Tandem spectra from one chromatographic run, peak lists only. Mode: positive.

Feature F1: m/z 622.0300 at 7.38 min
DOMINANT: 622.0291
MAJOR: 540.0058
MINOR: 245.9338, 265.9500, 299.0976, 313.1517, 332.9382, 351.1850, 353.2686, 413.9742, 453.0309, 489.8828, 507.8633, 541.0168

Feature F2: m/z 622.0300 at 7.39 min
DOMINANT: 622.0238
MINOR: 97.0292, 243.0672, 248.9430, 268.9630, 292.9048, 337.0608, 365.1380, 455.9833, 477.9984, 485.2105, 525.7003, 534.8224, 540.0049

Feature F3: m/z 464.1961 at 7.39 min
DOMINANT: 464.1966
MAJOR: 130.0477, 177.0327, 426.1797
MINOR: 84.0448, 243.0444, 313.2758, 335.2551, 399.1605, 431.1808, 443.1815, 455.1812, 459.2091, 460.2341

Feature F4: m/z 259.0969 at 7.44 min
DOMINANT: 259.0953
MINOR: 203.0676, 205.0473, 217.0508, 227.0659, 229.0491
TRACE: 127.8347, 151.0553, 160.8378, 173.0599, 200.9353, 201.0583, 205.0255, 217.0956

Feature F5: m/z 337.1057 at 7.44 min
DOMINANT: 337.1049
MINOR: 151.0987, 165.0656, 335.1770, 335.2579
TRACE: 109.0997, 256.0676, 271.0569, 285.0978, 288.9719, 308.0927, 317.2352, 326.2267

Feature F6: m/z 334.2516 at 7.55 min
DOMINANT: 149.0588
MAJOR: 245.2309
MINOR: 151.0995, 151.1459, 162.1416, 171.1232, 214.2534, 215.0946, 220.0120, 220.9435, 227.0706, 263.2310, 278.9017, 280.2667

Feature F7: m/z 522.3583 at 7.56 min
DOMINANT: 184.0752, 522.3555
MINOR: 105.1098, 221.0690, 285.1000, 299.0852, 356.1417, 401.0357, 452.8423, 461.5371, 469.1034, 482.2864, 493.9452, 520.3193

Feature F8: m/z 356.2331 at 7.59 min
DOMINANT: 320.2552, 356.2316
MINOR: 96.0890, 99.9873, 220.9039, 220.9331, 231.8727, 310.9355, 321.2686, 329.1068, 332.1922, 332.2172, 332.8610, 354.1856

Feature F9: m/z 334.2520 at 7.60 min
DOMINANT: 280.2626
MAJOR: 149.0590, 263.2352
MINOR: 83.0838, 85.0659, 133.1019, 135.1190, 147.1208, 161.1345, 245.2261, 281.2726, 309.0739, 316.2497, 317.2486

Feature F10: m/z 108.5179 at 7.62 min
DOMINANT: 86.0077, 87.0080, 95.9873, 96.0106, 97.0131, 98.0154, 99.0152

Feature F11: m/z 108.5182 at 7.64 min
DOMINANT: 86.0028, 86.9892, 96.0137
MAJOR: 90.9481

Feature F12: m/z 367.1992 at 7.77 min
DOMINANT: 98.9851, 367.1995
MAJOR: 255.0792, 365.1445
MINOR: 113.1339, 124.9334, 140.0154, 199.2034, 222.1945, 265.1330, 275.8025, 328.3722, 346.2157, 363.1161

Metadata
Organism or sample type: Citrus sinensis
Mass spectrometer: maXis 4G
Preparation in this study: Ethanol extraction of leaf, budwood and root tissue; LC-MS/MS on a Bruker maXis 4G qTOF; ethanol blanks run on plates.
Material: Leaf
Genotype: rootstock Swingle
Setting: orchard grove
Disease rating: 4
Extract: ethanol
Health: Sick
Strain: Valencia scion
Data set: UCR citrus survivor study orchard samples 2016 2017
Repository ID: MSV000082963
